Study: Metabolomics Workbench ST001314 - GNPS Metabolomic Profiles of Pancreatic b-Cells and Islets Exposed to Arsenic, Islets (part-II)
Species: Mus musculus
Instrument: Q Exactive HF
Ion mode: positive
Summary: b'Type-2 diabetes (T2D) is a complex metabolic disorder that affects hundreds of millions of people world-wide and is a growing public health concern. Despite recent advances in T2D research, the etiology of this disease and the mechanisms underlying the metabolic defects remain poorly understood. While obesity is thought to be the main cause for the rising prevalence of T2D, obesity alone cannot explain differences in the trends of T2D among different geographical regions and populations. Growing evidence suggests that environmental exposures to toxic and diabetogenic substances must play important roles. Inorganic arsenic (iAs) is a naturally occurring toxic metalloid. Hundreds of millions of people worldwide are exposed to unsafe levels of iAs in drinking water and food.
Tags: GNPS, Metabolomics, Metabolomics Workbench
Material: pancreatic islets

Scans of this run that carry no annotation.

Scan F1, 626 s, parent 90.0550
72.0807:999 90.0550:228

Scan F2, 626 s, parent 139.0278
74.0963:999 125.0387:490 88.9525:397 111.0233:289 114.0889:153 90.9518:110 84.9592:103 96.0789:102 97.0637:87 121.0394:53 74.9308:52 93.0131:51 120.9635:46 106.9637:41

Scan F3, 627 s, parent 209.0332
84.9597:999 162.9987:284 102.9702:127 144.9904:118 98.9865:57 177.0090:51 181.0085:38 120.9812:29 116.9974:29 149.0112:24 100.9580:21 101.9865:15 162.9595:15 134.9957:13

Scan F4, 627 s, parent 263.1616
84.9597:999 216.9505:696 234.9622:694 249.1029:524 192.9108:391 231.0908:351 248.9075:302 174.8995:283 248.9679:267 220.9064:135 165.0481:116 210.9216:111 220.0896:101 102.9692:96

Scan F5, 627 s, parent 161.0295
115.0145:999 129.0302:931 127.0345:422 132.9581:206 133.0249:187 96.9374:185 146.9707:161 159.0130:158 113.0186:150 114.9483:138 147.0448:97 119.0157:80 147.0174:78 146.9932:72

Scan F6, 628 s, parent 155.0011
113.0188:999 141.0133:575 99.0032:109 127.0345:102 108.9590:96 106.9433:91 123.0028:88 60.0809:76 95.0080:51 90.9031:37 80.9925:31 140.9418:28 122.9743:27 109.1013:26

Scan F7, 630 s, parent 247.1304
247.1310:999 232.9269:350 84.9597:179 158.9275:176 204.9339:147 182.9038:131 233.0413:124 184.9121:119 219.0245:115 200.9462:103 176.9377:95 218.9477:87 189.0171:78 186.9280:61

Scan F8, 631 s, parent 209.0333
84.9596:999 162.9987:292 102.9701:149 144.9903:111 98.9864:63 177.0114:50 181.0054:40 117.0001:34 120.9809:33 100.9583:26 149.0124:23 162.9596:22 101.9861:19 134.9974:13

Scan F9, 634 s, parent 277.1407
203.0589:999 277.1379:810 231.0526:362 221.0698:251 185.0478:248 249.0630:175 232.0387:95 84.9593:89 217.0744:78 245.1056:72 245.0630:62 131.9869:57 111.0799:57 262.9300:56

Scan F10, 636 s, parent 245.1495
245.1504:999 183.9121:496 217.9541:330 201.9228:264 203.0594:197 213.9582:176 231.9686:174 199.9439:159 203.9382:126 157.0968:100 219.9316:85 198.9881:84 231.0507:84 221.0710:67

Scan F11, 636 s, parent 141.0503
127.0346:999 113.0188:898 96.9622:123 75.1000:98 95.0085:95 123.0561:56 99.0038:55 95.0846:49 74.0963:39

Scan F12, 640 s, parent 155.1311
113.0188:999 141.0134:545 127.0345:112 99.0032:96 106.9433:96 108.9589:95 123.0029:89 60.0810:80 95.0081:57 90.9033:35 111.0226:30 140.9411:27 80.9927:27 122.9746:20

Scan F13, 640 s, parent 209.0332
84.9596:999 162.9990:304 102.9702:152 144.9905:109 98.9866:51 177.0118:51 120.9808:41 181.0056:40 117.0003:35 100.9587:30 149.0121:27 162.9593:22 101.9861:19 135.0106:18

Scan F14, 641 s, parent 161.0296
115.0144:999 129.0302:952 127.0345:468 133.0247:212 96.9375:203 132.9582:191 146.9710:181 113.0185:135 159.0129:135 114.9485:130 147.0405:124 147.0174:85 119.0185:75 146.9932:72

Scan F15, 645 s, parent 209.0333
84.9596:999 162.9987:293 102.9702:153 144.9903:115 98.9867:60 177.0093:52 181.0072:41 120.9808:30 116.9976:29 100.9582:29 149.0106:22 101.9859:19 162.9592:19 191.1449:18

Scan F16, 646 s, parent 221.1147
90.9765:999 221.1145:587 203.0642:530 106.0863:335 84.9597:287 175.0294:115 207.0098:108 192.9854:102 170.0836:97 180.0352:69 144.0812:65 207.0540:63 203.1046:62 102.9707:51

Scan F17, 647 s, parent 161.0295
115.0144:999 129.0302:944 127.0344:442 133.0247:224 132.9583:198 96.9375:194 146.9710:179 113.0187:159 114.9482:140 159.0133:138 147.0410:107 147.0171:106 146.9933:64 119.0185:60

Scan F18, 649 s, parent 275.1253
242.9292:999 84.9597:639 261.0997:440 229.0774:419 232.9328:344 243.0923:308 247.0857:302 260.9461:299 184.9116:173 224.9216:143

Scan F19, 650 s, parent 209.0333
84.9596:999 162.9980:237 144.9901:120 102.9701:114 135.0804:89 98.9862:59 177.0074:39 181.0031:30 116.9999:28 149.0112:27 101.9862:24 100.9585:22 120.9811:20 162.9593:20

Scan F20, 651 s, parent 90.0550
72.0807:999 90.0544:333

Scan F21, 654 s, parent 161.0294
115.0145:999 129.0302:959 127.0346:416 132.9584:206 133.0249:199 96.9377:183 146.9714:172 113.0187:144 159.0135:122 114.9483:120 147.0412:105 147.0169:94 119.0159:75 146.9933:44

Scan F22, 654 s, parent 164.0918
104.9633:999 119.0189:559 117.9459:403 99.9351:379 88.9683:316 132.9583:275 150.9688:254 90.9477:242 72.9371:235 122.9739:192 74.9528:175 101.0084:162 105.9348:150 118.9428:142

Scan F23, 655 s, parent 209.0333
84.9597:999 162.9983:224 144.9902:128 102.9702:102 98.9865:57 177.0095:34 100.9583:27 116.9976:23 181.0066:20 135.0812:19 162.9596:19 101.9863:18 149.0124:16 144.9491:14

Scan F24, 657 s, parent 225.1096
225.1068:999 132.9029:291 210.9505:285 84.9595:278 178.9649:214 132.9578:150 164.9791:144 146.9677:122 193.1255:103 160.9520:98 207.1374:83 193.0860:78 165.0920:75 102.9688:68

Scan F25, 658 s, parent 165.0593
84.9597:999 102.9702:159 120.0200:102 104.9480:94 106.9637:94 134.9964:80 116.9858:68 120.9809:51 121.0165:49 105.9648:30 104.9635:27 138.0304:24 152.9692:23 91.9388:22

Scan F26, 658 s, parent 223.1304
223.1326:999 163.9766:500 177.9629:459 145.9664:431 84.9599:396 191.0227:235 191.1036:225 178.0001:224 163.0285:207 127.9562:163 149.9615:153 167.9711:135 195.9746:125 149.0233:124

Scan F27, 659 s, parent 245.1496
245.1511:999 183.9119:433 217.9537:293 201.9223:258 231.9693:158 213.9594:155 199.9430:150 203.9376:123 157.0971:113 219.9319:65 198.9881:64 231.0513:57 185.9271:52 204.0706:46

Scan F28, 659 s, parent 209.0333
84.9597:999 162.9983:280 102.9702:149 144.9903:103 98.9867:59 177.0081:57 181.0054:39 120.9807:36 100.9584:28 116.9976:25 149.0119:21 101.9859:19 162.9595:18 134.9974:16

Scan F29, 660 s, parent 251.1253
251.1214:999 206.9798:627 236.9914:373 188.9691:222 218.9818:221 98.9840:211 205.0091:181 219.0554:103 192.9625:79 84.9588:61 207.9775:59 153.0497:59 220.9941:52 237.9888:47

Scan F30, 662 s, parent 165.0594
84.9596:999 102.9702:157 106.9637:111 104.9481:107 120.0200:104 134.9964:76 116.9857:69 120.9807:54 121.0163:52 105.9650:28 152.9692:27 104.9635:25 138.0306:25 91.9389:24

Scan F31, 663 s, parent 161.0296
115.0146:999 129.0303:922 127.0345:423 133.0249:199 132.9583:194 96.9377:182 146.9714:172 113.0189:138 114.9483:132 147.0414:116 159.0132:113 147.0168:88 119.0158:63 146.9935:52

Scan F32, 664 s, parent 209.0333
84.9597:999 162.9986:301 102.9702:164 144.9906:108 177.0094:54 98.9867:53 181.0059:40 120.9810:39 100.9586:34 117.0008:32 149.0114:24 162.9595:20 101.9862:14 135.0089:14

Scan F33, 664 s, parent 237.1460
237.1481:999 222.9739:199 192.9641:119 190.9976:117 208.9599:89 205.0125:71 204.9652:64 84.9599:51 179.1075:43 90.9767:42 206.9802:42 223.9750:34 174.9555:32 163.0031:30

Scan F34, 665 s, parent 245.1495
245.1511:999 183.9119:438 217.9540:286 201.9226:229 213.9584:151 231.9695:148 199.9435:144 203.9386:114 157.0970:106 219.9323:68 231.0502:63 198.9859:55 185.9296:48 84.9597:40

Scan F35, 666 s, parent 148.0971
84.9597:999 102.9702:151 120.9808:39 88.0756:37 116.9858:26 121.0276:22 134.9965:18 148.0942:14 111.0235:11

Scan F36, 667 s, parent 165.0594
84.9596:999 102.9701:157 120.0199:105 106.9637:104 104.9482:98 134.9964:76 116.9857:66 120.9806:53 121.0165:51 105.9647:28 138.0305:27 104.9636:24 91.9389:23 152.9693:21

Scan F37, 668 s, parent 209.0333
84.9597:999 162.9989:293 102.9702:150 144.9906:114 98.9866:62 177.0089:48 181.0046:36 120.9812:34 100.9583:30 149.0114:25 116.9983:23 101.9858:21 116.9851:19 162.9598:15

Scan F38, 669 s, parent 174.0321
160.0139:999 161.0101:393 98.9594:291 132.0808:119 159.0148:109 131.9819:102 160.9619:93 174.0316:86 114.9640:83 117.9660:78 145.9981:77 157.9980:69 116.9662:65 130.9815:56

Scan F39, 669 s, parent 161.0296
115.0146:999 129.0303:927 127.0347:441 133.0249:215 132.9583:196 146.9718:170 96.9376:161 113.0188:136 114.9484:117 147.0405:117 159.0135:101 147.0161:94 119.0187:58 97.0036:36

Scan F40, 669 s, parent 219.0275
205.0114:999 190.9943:188 175.0009:168 186.9996:139 219.0301:117 205.0741:74 203.1429:59 84.9598:59 141.0003:58 156.9908:42 172.9863:39 173.0147:35 191.0603:31 200.9250:30

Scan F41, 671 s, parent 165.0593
84.9596:999 102.9702:161 120.0200:120 104.9480:104 106.9637:103 134.9964:75 116.9858:66 121.0164:55 120.9809:52 105.9649:30 138.0305:28 104.9634:28 152.9692:26 91.9387:23

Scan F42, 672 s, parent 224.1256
163.9772:999 177.9634:990 145.9664:921 224.1287:764 177.9942:453 127.9550:330 195.9712:308 149.9612:308 192.1023:293 159.9834:289 105.9348:288 210.9514:275 84.9599:272 191.9808:268

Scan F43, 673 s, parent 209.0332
84.9596:999 162.9968:272 102.9700:136 144.9899:104 98.9864:56 177.0091:49 181.0045:39 116.9968:32 120.9809:27 100.9583:26 149.0119:23 153.0907:18 162.9585:18 101.9861:17

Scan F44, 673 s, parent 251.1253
251.1235:999 206.9795:186 236.9900:139 98.9840:69 218.9806:69 188.9692:66 205.0099:47 192.9631:27 220.9942:26 219.0510:21 84.9588:18 223.0929:17 218.7619:14 207.9796:13

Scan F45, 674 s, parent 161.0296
115.0147:999 129.0303:990 127.0346:437 133.0250:218 132.9587:196 96.9377:182 113.0189:165 146.9717:163 147.0409:123 114.9485:116 147.0166:98 159.0135:96 119.0157:57 97.0041:46

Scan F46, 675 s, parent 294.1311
196.0578:999 248.9002:399 266.9112:210 84.9596:187 294.1327:151 174.9000:145 192.9108:142 279.9214:125 247.9027:121 149.0577:114 265.9123:103 220.9057:88 230.8893:71 150.0649:62

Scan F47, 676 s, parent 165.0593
84.9597:999 102.9702:156 120.0201:120 106.9638:111 104.9480:106 134.9965:74 116.9858:71 121.0164:56 120.9809:53 105.9647:29 104.9635:28 138.0305:27 91.9392:26 152.9694:25

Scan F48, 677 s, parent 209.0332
84.9597:999 162.9979:251 102.9703:132 144.9902:99 98.9865:63 177.0110:52 163.0383:36 181.0055:34 120.9809:33 116.9971:30 100.9589:27 149.0161:25 101.9864:16 162.9590:16

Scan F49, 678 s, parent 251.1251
206.9796:999 236.9911:791 98.9842:476 218.9814:466 188.9691:454 205.0119:375 84.9597:144 192.9643:140 233.1164:138 219.0497:119 149.0594:117 220.9946:105 205.1223:99 207.9805:90

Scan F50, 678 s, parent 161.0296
115.0145:999 129.0302:943 127.0345:442 133.0247:201 132.9586:198 96.9376:170 146.9717:162 113.0189:146 147.0404:122 114.9482:114 159.0126:98 147.0163:97 119.0155:56 119.9511:41

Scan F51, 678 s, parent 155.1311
113.0189:999 141.0134:562 108.9590:119 106.9435:115 60.0809:103 99.0032:101 127.0345:98 123.0032:91 95.0084:64 90.9031:36 80.9926:30 122.9753:28 140.9415:26 124.9541:25

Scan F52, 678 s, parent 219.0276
205.0113:999 190.9939:170 175.0012:148 187.0006:145 141.0002:92 84.9597:61 203.1428:40 191.0600:32 156.9914:30 205.0559:28 172.9854:25 82.9448:24 189.0176:24 200.9272:22

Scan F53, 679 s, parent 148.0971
84.9596:999 102.9701:160 120.9808:41 121.0273:37 88.0755:36 116.9858:27 134.9961:20 148.0938:15

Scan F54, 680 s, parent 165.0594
84.9597:999 102.9703:161 120.0200:124 106.9638:114 104.9481:108 134.9965:78 116.9858:65 120.9808:58 121.0165:58 105.9649:29 138.0305:29 104.9635:29 91.9392:26 152.9694:23

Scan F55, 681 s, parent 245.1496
245.1493:999 183.9117:507 217.9538:245 231.9697:129 201.9229:124 199.9424:120 213.9603:115 157.0971:112 203.9389:61 185.9273:59 198.9830:59 168.9255:49 231.0485:38 55.9347:33

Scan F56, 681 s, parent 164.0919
104.9633:999 119.0189:680 99.9350:486 117.9458:470 88.9683:371 132.9582:309 150.9687:234 90.9476:220 101.0083:217 72.9371:209 74.9527:187 105.9348:162 122.9739:157 131.9614:151

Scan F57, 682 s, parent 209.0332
84.9596:999 162.9984:288 102.9702:149 144.9902:95 177.0092:56 98.9865:55 181.0059:41 120.9807:36 100.9584:28 117.0007:28 149.0116:23 153.0908:21 101.9867:18 162.9596:17

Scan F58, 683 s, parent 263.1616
263.1648:999 216.9511:238 84.9597:229 234.9617:220 192.9099:111 248.9034:81 174.8992:79 248.9719:60 220.9088:36 210.9248:33 231.0933:31 249.1045:29 235.9664:28 217.9534:26

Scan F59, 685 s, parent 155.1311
113.0189:999 141.0135:550 106.9435:120 108.9590:119 60.0810:117 99.0033:107 127.0345:103 123.0030:84 95.0083:56 80.9928:34 90.9034:31 111.0232:26 140.9413:25 122.9744:25

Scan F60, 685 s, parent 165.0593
84.9596:999 102.9702:169 120.0199:123 106.9637:114 104.9480:109 134.9964:79 116.9858:65 120.9808:62 121.0164:59 138.0304:30 105.9647:29 104.9634:29 91.9390:27 152.9693:27

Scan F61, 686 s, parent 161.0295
115.0145:999 129.0302:991 127.0345:440 133.0248:210 132.9584:186 96.9375:183 146.9718:167 113.0188:157 114.9481:130 147.0412:115 147.0170:95 159.0129:93 119.0160:61 119.9500:40

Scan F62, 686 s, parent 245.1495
245.1510:999 183.9120:367 217.9538:235 201.9224:179 231.9694:126 213.9595:123 199.9429:117 157.0973:94 203.9384:88 198.9860:56 219.9314:52 185.9272:47 231.0527:45 84.9597:39

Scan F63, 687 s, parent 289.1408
257.1140:999 289.1367:757 90.9766:581 242.9292:546 220.9344:290 260.9360:151 84.9601:116 224.9159:81 214.9313:71 243.9275:67 256.9423:64 216.9128:58 243.0850:57 258.1195:46

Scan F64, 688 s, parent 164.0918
104.9632:999 119.0188:630 99.9350:481 117.9457:461 88.9682:355 132.9581:282 150.9686:233 101.0082:222 72.9371:218 90.9475:210 105.9347:169 131.9614:168 74.9527:168 122.9738:158

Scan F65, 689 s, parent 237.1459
237.1496:999 222.9740:364 190.9982:201 192.9626:195 208.9612:188 84.9595:149 205.0145:136 90.9764:127 204.9674:115 174.9556:80 190.9534:73 163.0028:72 179.1073:58 206.9827:54

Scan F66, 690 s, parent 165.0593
84.9596:999 102.9701:150 120.0199:131 106.9636:121 104.9482:117 134.9963:79 116.9857:69 121.0164:56 120.9807:55 138.0303:31 105.9648:31 152.9690:29 104.9636:29 91.9390:28

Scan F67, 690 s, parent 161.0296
115.0145:999 129.0302:965 127.0345:424 133.0248:199 132.9583:170 96.9374:163 146.9721:154 113.0188:146 147.0413:121 114.9483:116 147.0166:82 159.0131:81 119.0155:59 97.0037:37

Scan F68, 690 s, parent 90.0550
72.0808:999 90.0552:228

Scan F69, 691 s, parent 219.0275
205.0114:999 190.9941:180 175.0011:161 187.0004:129 84.9598:59 141.0006:51 156.9906:42 173.0121:41 200.9243:34 189.0173:32 203.1423:31 191.0615:31 176.9792:30 95.0493:27

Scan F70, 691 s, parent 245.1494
245.1503:999 183.9121:359 217.9539:253 201.9227:193 213.9589:146 231.9700:131 199.9440:122 157.0975:107 203.9385:92 219.9340:65 231.0505:63 198.9855:54 185.9280:40 84.9597:32

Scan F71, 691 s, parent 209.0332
84.9596:999 162.9984:300 102.9701:158 144.9904:96 177.0099:68 98.9863:58 181.0079:48 120.9807:38 100.9582:32 162.9594:29 149.0115:28 116.9978:27 116.9845:17 101.9863:16

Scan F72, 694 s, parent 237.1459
222.9747:999 190.9964:569 192.9647:540 208.9608:484 84.9596:368 205.0107:352 90.9768:345 204.9643:300 190.9525:212 174.9550:210 163.0023:183 206.9809:179 179.1066:139 223.9763:115

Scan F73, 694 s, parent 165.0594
84.9596:999 102.9702:155 120.0200:134 106.9637:128 104.9483:121 134.9964:75 116.9858:72 121.0165:60 120.9807:52 104.9637:31 91.9393:31 138.0308:30 105.9648:29 152.9694:28

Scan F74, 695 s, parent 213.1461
199.0641:999 213.1488:986 84.9597:456 198.9872:336 141.0005:321 158.0267:201 88.9525:184 168.9743:165 88.0754:153 134.9960:145 83.0221:122 116.9860:113 181.0551:109 56.9649:107

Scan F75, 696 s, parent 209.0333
84.9597:999 162.9986:272 102.9702:142 144.9903:103 98.9865:58 177.0089:57 120.9805:39 181.0045:39 100.9582:34 116.9976:24 149.0113:22 162.9594:20 101.9859:18 134.9979:17

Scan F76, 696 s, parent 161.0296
115.0146:999 129.0303:970 127.0346:450 133.0250:216 132.9586:192 96.9377:173 146.9719:155 113.0188:154 147.0413:147 114.9486:112 147.0170:85 159.0131:80 119.0165:68 97.0037:35

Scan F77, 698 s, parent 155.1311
113.0188:999 141.0133:541 106.9435:128 108.9587:127 99.0031:107 127.0344:106 60.0809:102 123.0030:88 95.0081:64 80.9925:31 90.9032:31 122.9744:30 124.9540:23 140.9422:21

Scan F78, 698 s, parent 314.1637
300.1479:999 282.1372:369 314.1642:108 301.1510:41 264.1281:24 256.1583:14 283.1384:14

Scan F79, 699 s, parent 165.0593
84.9596:999 102.9702:158 120.0200:133 104.9480:121 106.9637:120 134.9963:76 121.0164:67 116.9857:64 120.9807:54 138.0305:34 105.9649:31 104.9634:30 91.9390:28 152.9695:26

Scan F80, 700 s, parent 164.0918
104.9633:999 119.0188:707 117.9458:483 99.9350:457 88.9683:340 132.9581:294 150.9688:253 90.9477:245 72.9371:222 101.0082:218 122.9738:189 74.9528:181 118.9425:153 131.9613:152

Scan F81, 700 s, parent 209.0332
84.9596:999 162.9983:285 102.9702:153 144.9902:90 177.0102:61 98.9866:56 181.0064:39 100.9583:38 120.9810:36 149.0113:22 162.9594:22 116.9979:21 101.9862:19 116.9846:17

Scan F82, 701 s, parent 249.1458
249.1477:999 220.9063:429 217.1194:373 202.8960:128 203.0235:103 192.9117:80 84.9598:75 174.9003:75 221.0323:67 238.9181:66 156.8908:61 185.0136:60 205.9831:56 234.9194:55

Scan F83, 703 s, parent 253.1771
221.1514:999 224.9382:203 206.9289:190 238.9439:138 84.9599:132 98.9842:112 90.9759:91 160.9235:79 188.9181:56 222.1548:46 208.9769:43 178.9351:35 220.9410:32 240.9403:30

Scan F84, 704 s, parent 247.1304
247.1281:999 232.9275:626 158.9277:351 84.9594:326 233.0452:276 219.0274:255 204.9326:248 182.9024:190 200.9459:178 184.9111:178 176.9384:163 189.0170:155 218.9526:125 186.9269:122

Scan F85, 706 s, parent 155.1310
113.0188:999 141.0134:533 108.9590:144 60.0810:135 106.9433:134 127.0346:111 99.0032:107 123.0031:104 95.0083:64 90.9030:36 80.9926:31 122.9747:30 140.9415:24 122.9304:23

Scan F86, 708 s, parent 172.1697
159.0131:999 158.0171:139 130.9818:131 96.9626:110 116.9661:102 172.1700:78 144.9975:76 156.9974:63 80.9451:51 158.9640:39 112.9670:31 141.0021:27 98.9554:24 159.9846:20

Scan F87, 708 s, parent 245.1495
245.1501:999 183.9118:285 217.9539:196 201.9225:150 231.9697:109 213.9585:89 199.9441:86 157.0974:81 203.9388:62 231.0495:54 198.9841:41 219.9317:39 185.9267:36 84.9598:28

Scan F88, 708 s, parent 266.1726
266.1744:999 237.9079:137 84.9598:90 206.9276:71 221.9971:51 234.2042:45 251.9249:44 224.9368:40 220.9456:32 219.9012:31 255.9182:31 222.9994:28 235.1327:27 220.9026:25

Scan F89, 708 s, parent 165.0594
84.9597:999 120.0201:147 104.9482:132 102.9702:132 106.9637:127 116.9858:71 134.9964:65 121.0165:65 120.9806:47 104.9637:35 105.9647:33 138.0306:32 91.9390:32 152.9700:31

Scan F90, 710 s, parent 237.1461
237.1479:999 222.9743:215 192.9650:140 208.9612:121 190.9971:120 84.9598:82 90.9769:79 204.9658:72 205.0121:71 190.9521:62 179.1074:45 174.9539:41 163.0031:40 206.9816:35

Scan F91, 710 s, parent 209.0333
84.9596:999 162.9977:253 102.9701:139 144.9899:85 98.9864:56 177.0097:51 181.0059:35 100.9585:32 120.9807:27 149.0124:22 116.9978:21 162.9593:19 101.9858:18 116.9845:17
